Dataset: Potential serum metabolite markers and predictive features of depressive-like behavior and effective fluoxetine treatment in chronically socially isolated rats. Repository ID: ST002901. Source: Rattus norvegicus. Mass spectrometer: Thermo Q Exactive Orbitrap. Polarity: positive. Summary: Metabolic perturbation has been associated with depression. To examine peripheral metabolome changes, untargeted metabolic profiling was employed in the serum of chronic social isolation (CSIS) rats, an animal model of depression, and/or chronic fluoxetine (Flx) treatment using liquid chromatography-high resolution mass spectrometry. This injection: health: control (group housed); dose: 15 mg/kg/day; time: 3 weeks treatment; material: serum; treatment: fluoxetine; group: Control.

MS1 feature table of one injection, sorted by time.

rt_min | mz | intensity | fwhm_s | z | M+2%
19.11 | 239.1020 | 1.4e6 | 912 | - | -
19.11 | 123.0550 | 7.2e5 | 33 | 1 | -
19.11 | 130.1588 | 6.4e5 | 115 | - | -
19.11 | 207.0567 | 6.4e5 | 872 | 1 | -
19.11 | 146.1649 | 1.5e5 | 339 | - | -
19.11 | 220.0882 | 1.4e5 | 862 | - | -
19.11 | 158.9637 | 1.1e5 | 155 | - | -
19.11 | 122.0790 | 7.5e4 | 641 | - | -
19.11 | 317.2176 | 7.4e4 | 20 | - | -
19.11 | 238.0862 | 6.5e4 | 347 | - | -
19.11 | 209.1378 | 5.1e4 | 161 | - | -
19.11 | 216.9222 | 3.6e4 | 56 | - | -
19.11 | 132.9869 | 2.6e4 | 69 | - | -
19.11 | 126.1275 | 2.3e4 | 89 | - | -
19.11 | 174.1120 | 2.1e4 | 112 | - | -
19.11 | 138.0660 | 2.0e4 | 185 | - | -
19.11 | 192.1015 | 2.0e4 | 159 | - | -
19.16 | 88.0755 | 1.4e6 | 151 | 1 | -
19.16 | 90.0912 | 6.9e5 | 333 | - | -
19.16 | 171.1488 | 4.4e5 | 886 | 1 | -
19.16 | 60.0558 | 3.3e5 | 43 | - | -
19.16 | 173.0781 | 3.1e5 | 535 | - | -
19.16 | 188.1753 | 2.9e5 | 16 | - | -
19.16 | 102.0548 | 2.9e5 | 40 | - | -
19.16 | 151.0962 | 2.7e5 | 604 | 1 | -
19.16 | 76.0392 | 1.7e5 | 141 | - | -
19.16 | 874.4463 | 1.4e5 | 23 | 2 | -
19.16 | 874.1946 | 1.0e5 | 26 | 2 | -
19.16 | 80.9478 | 6.4e4 | 149 | - | -
19.16 | 124.0755 | 5.3e4 | 799 | - | -
19.16 | 143.1177 | 5.2e4 | 502 | - | -
19.16 | 275.1706 | 4.5e4 | 13 | - | -
19.16 | 210.0570 | 2.9e4 | 36 | - | -
19.16 | 82.9448 | 2.7e4 | 139 | - | -
19.16 | 161.1645 | 2.3e4 | 16 | - | -
19.16 | 206.0727 | 2.2e4 | 357 | - | -
19.16 | 242.9247 | 2.2e4 | 82 | - | -
19.16 | 879.9395 | 2.0e4 | 20 | - | -
19.16 | 148.9349 | 2.0e4 | 53 | - | -
19.22 | 83.0519 | 4.2e4 | 49 | - | -
19.22 | 249.1049 | 3.6e4 | 356 | - | -
19.22 | 152.1067 | 3.0e4 | 198 | - | -
19.22 | 520.5068 | 2.1e4 | 142 | - | -
19.22 | 189.0800 | 2.0e4 | 168 | - | -
19.22 | 121.9741 | 1.9e4 | 69 | - | -
19.27 | 174.1597 | 2.7e4 | 20 | - | -
19.33 | 112.0391 | 2.1e4 | 82 | - | -
19.33 | 115.0539 | 2.1e4 | 66 | - | -
19.33 | 62.0431 | 2.0e4 | 102 | - | -
19.33 | 167.1062 | 1.9e4 | 99 | - | -
19.38 | 118.0860 | 1.3e6 | 20 | - | -
19.38 | 132.1016 | 7.5e5 | 23 | - | -
19.38 | 61.0285 | 2.0e5 | 386 | - | -
19.38 | 232.1398 | 6.7e4 | 13 | - | -
19.38 | 127.0499 | 2.5e4 | 56 | - | -
19.38 | 213.9824 | 2.4e4 | 152 | - | -
19.38 | 234.9271 | 2.1e4 | 79 | - | -
19.55 | 204.1338 | 2.4e4 | 26 | - | -
19.60 | 102.0548 | 2.6e5 | 62 | - | -
19.60 | 83.0519 | 8.1e4 | 36 | - | -
19.60 | 83.0803 | 3.4e4 | 49 | - | -
19.60 | 238.0266 | 2.5e4 | 99 | - | -
19.60 | 170.1171 | 2.2e4 | 363 | - | -
19.60 | 170.0960 | 2.0e4 | 119 | - | -
19.65 | 64.0158 | 9.0e5 | 13 | - | -
19.65 | 123.0550 | 6.1e5 | 16 | - | -
19.65 | 222.0854 | 5.5e4 | 138 | - | -
19.65 | 126.0911 | 3.7e4 | 76 | - | -
19.65 | 161.1281 | 3.1e4 | 16 | - | -
19.65 | 180.1016 | 2.5e4 | 142 | - | -
19.65 | 134.0597 | 2.2e4 | 264 | - | -
19.71 | 215.0347 | 2.5e5 | 16 | - | -
19.71 | 124.0886 | 2.1e5 | 231 | - | -
19.71 | 139.0175 | 1.8e5 | 16 | - | -
19.71 | 134.0690 | 3.2e4 | 16 | - | -
19.71 | 155.0811 | 2.2e4 | 287 | - | -
19.76 | 104.1068 | 1.3e6 | 36 | - | -
19.76 | 188.1753 | 8.7e5 | 16 | 1 | -
19.76 | 113.0837 | 1.9e5 | 16 | - | -
19.76 | 217.0328 | 1.1e5 | 16 | - | -
19.76 | 112.0825 | 1.1e5 | 13 | - | -
19.76 | 136.0866 | 1.0e5 | 16 | - | -
19.76 | 240.1055 | 9.2e4 | 443 | - | -
19.76 | 174.0082 | 2.9e4 | 13 | - | -
19.76 | 119.0602 | 2.1e4 | 230 | - | -
19.76 | 128.1431 | 2.0e4 | 86 | - | -
19.82 | 97.0394 | 7.3e4 | 602 | - | -
19.87 | 103.1227 | 8.4e4 | 16 | - | -
19.87 | 100.0789 | 3.0e4 | 112 | - | -
19.93 | 132.1017 | 6.5e5 | 46 | - | -
19.93 | 153.0907 | 2.1e4 | 30 | - | -
19.93 | 332.9471 | 2.1e4 | 151 | - | -
19.93 | 165.1118 | 2.0e4 | 423 | - | -
19.98 | 220.9341 | 5.4e4 | 69 | - | -
19.98 | 159.1489 | 3.2e4 | 13 | - | -
19.98 | 288.9210 | 2.2e4 | 112 | - | -
20.04 | 167.0046 | 4.7e4 | 20 | - | -
20.04 | 102.5353 | 2.9e4 | 43 | - | -
20.04 | 154.0046 | 2.7e4 | 39 | - | -
20.04 | 111.0390 | 2.4e4 | 39 | - | -
20.04 | 187.1260 | 1.9e4 | 247 | - | -
20.09 | 90.0548 | 5.6e5 | 62 | - | -
20.09 | 84.0572 | 4.3e5 | 132 | - | -
20.09 | 222.0545 | 3.3e5 | 23 | 1 | -
20.09 | 122.5469 | 3.0e5 | 20 | - | -
20.09 | 102.0336 | 2.8e5 | 43 | - | -
20.09 | 180.0440 | 2.3e5 | 39 | 1 | -
20.09 | 140.0013 | 1.8e5 | 36 | - | -
20.09 | 227.0334 | 1.8e5 | 39 | - | -
20.09 | 97.9911 | 1.7e5 | 39 | - | -
20.09 | 296.9699 | 1.7e5 | 23 | - | -
20.09 | 185.0232 | 1.3e5 | 33 | - | -
20.09 | 213.0178 | 9.9e4 | 43 | - | -
20.09 | 83.0686 | 7.3e4 | 23 | - | -
20.09 | 255.9433 | 7.1e4 | 23 | - | -
20.09 | 84.9591 | 5.8e4 | 43 | - | -
20.09 | 212.0318 | 5.5e4 | 39 | - | -
20.09 | 227.0445 | 4.6e4 | 23 | - | -
20.09 | 310.9855 | 4.5e4 | 26 | - | -
20.09 | 225.0289 | 4.2e4 | 62 | - | -
20.09 | 326.9300 | 3.2e4 | 36 | - | -
20.09 | 370.9564 | 3.0e4 | 36 | - | -
20.09 | 143.0105 | 2.7e4 | 43 | - | -
20.09 | 130.1224 | 2.4e4 | 234 | - | -
20.09 | 199.0385 | 2.3e4 | 33 | - | -
20.09 | 269.9590 | 2.3e4 | 30 | - | -
20.09 | 209.0362 | 2.3e4 | 33 | - | -
20.15 | 125.9857 | 6.5e5 | 39 | 1 | -
20.15 | 171.0053 | 1.8e5 | 43 | - | -
20.15 | 193.9733 | 1.6e5 | 53 | - | -
20.15 | 186.0182 | 1.5e5 | 53 | - | -
20.15 | 186.0070 | 8.6e4 | 39 | - | -
20.15 | 174.1597 | 8.6e4 | 20 | - | -
20.15 | 168.0099 | 6.9e4 | 33 | - | -
20.15 | 129.1383 | 6.6e4 | 53 | - | -
20.15 | 340.9960 | 5.4e4 | 33 | - | -
20.15 | 299.9695 | 5.0e4 | 26 | - | -
20.15 | 312.9420 | 4.6e4 | 39 | - | -
20.15 | 241.0490 | 3.8e4 | 23 | - | -
20.15 | 200.0225 | 3.6e4 | 39 | - | -
20.15 | 123.0487 | 3.5e4 | 36 | - | -
20.15 | 200.0338 | 3.3e4 | 49 | - | -
20.15 | 323.9305 | 3.0e4 | 23 | - | -
20.15 | 157.1333 | 2.4e4 | 46 | - | -
20.15 | 81.5202 | 2.3e4 | 49 | - | -
20.15 | 184.0026 | 2.3e4 | 53 | - | -
20.15 | 98.9747 | 2.2e4 | 36 | - | -
20.20 | 83.0404 | 4.9e4 | 56 | - | -
20.20 | 143.9965 | 3.2e4 | 46 | - | -
20.20 | 125.9814 | 2.8e4 | 46 | - | -
20.20 | 234.9496 | 2.2e4 | 59 | - | -
20.20 | 212.9790 | 2.0e4 | 59 | - | -
20.31 | 114.0660 | 3.4e5 | 13 | - | -
20.31 | 101.0789 | 2.1e5 | 23 | - | -
20.31 | 105.0697 | 2.3e4 | 380 | - | -
20.37 | 103.1227 | 2.2e5 | 16 | - | -
20.42 | 105.0422 | 7.8e5 | 26 | - | -
20.42 | 132.1016 | 7.3e5 | 20 | - | -
20.42 | 72.0807 | 3.0e5 | 79 | - | -
20.42 | 264.9600 | 3.4e4 | 76 | - | -
20.42 | 235.0893 | 2.5e4 | 56 | - | -
20.42 | 237.9991 | 2.5e4 | 69 | - | -
20.42 | 136.0479 | 2.0e4 | 39 | - | -
20.48 | 130.1588 | 5.5e5 | 46 | - | -
20.48 | 138.0546 | 4.1e4 | 270 | - | -
20.48 | 132.0805 | 2.4e4 | 357 | - | -
20.48 | 208.1327 | 2.1e4 | 330 | - | -
20.48 | 223.1063 | 2.0e4 | 62 | - | -
20.48 | 242.9247 | 1.9e4 | 46 | - | -
20.48 | 406.3280 | 1.9e4 | 85 | - | -
20.53 | 189.0729 | 7.3e4 | 92 | - | -
20.53 | 192.1378 | 1.9e4 | 49 | - | -
20.59 | 68.0495 | 1.9e4 | 16 | - | -
20.64 | 84.0572 | 4.6e5 | 30 | - | -
20.75 | 156.0418 | 3.5e4 | 43 | - | -
20.75 | 89.0594 | 2.2e4 | 251 | - | -
20.75 | 134.0632 | 2.2e4 | 396 | - | -
20.75 | 166.1224 | 2.0e4 | 105 | - | -
20.80 | 118.0860 | 1.5e6 | 20 | - | -
20.80 | 64.0159 | 9.7e5 | 102 | - | -
20.80 | 123.0550 | 8.0e5 | 125 | - | -
20.80 | 130.1588 | 7.3e5 | 135 | 1 | -
20.80 | 166.0415 | 4.8e5 | 899 | - | -
20.80 | 74.0599 | 4.7e5 | 53 | - | -
20.80 | 114.0660 | 3.8e5 | 39 | - | -
20.80 | 141.1132 | 3.0e5 | 72 | - | -
20.80 | 102.0548 | 2.9e5 | 53 | - | -
20.80 | 61.0286 | 2.1e5 | 218 | - | -
20.80 | 88.1118 | 1.8e5 | 797 | - | -
20.80 | 110.0599 | 1.1e5 | 554 | - | -
20.80 | 160.1805 | 6.5e4 | 211 | - | -
20.80 | 232.1115 | 6.3e4 | 247 | - | -
20.80 | 217.1041 | 5.5e4 | 20 | - | -
20.80 | 196.1257 | 4.1e4 | 224 | - | -
20.80 | 274.1391 | 3.4e4 | 20 | - | -
20.80 | 188.1753 | 2.8e4 | 20 | - | -
20.80 | 128.0815 | 2.8e4 | 350 | - | -
20.80 | 172.0576 | 2.5e4 | 95 | - | -
20.80 | 184.1441 | 2.2e4 | 320 | - | -
20.80 | 164.1067 | 2.1e4 | 270 | - | -
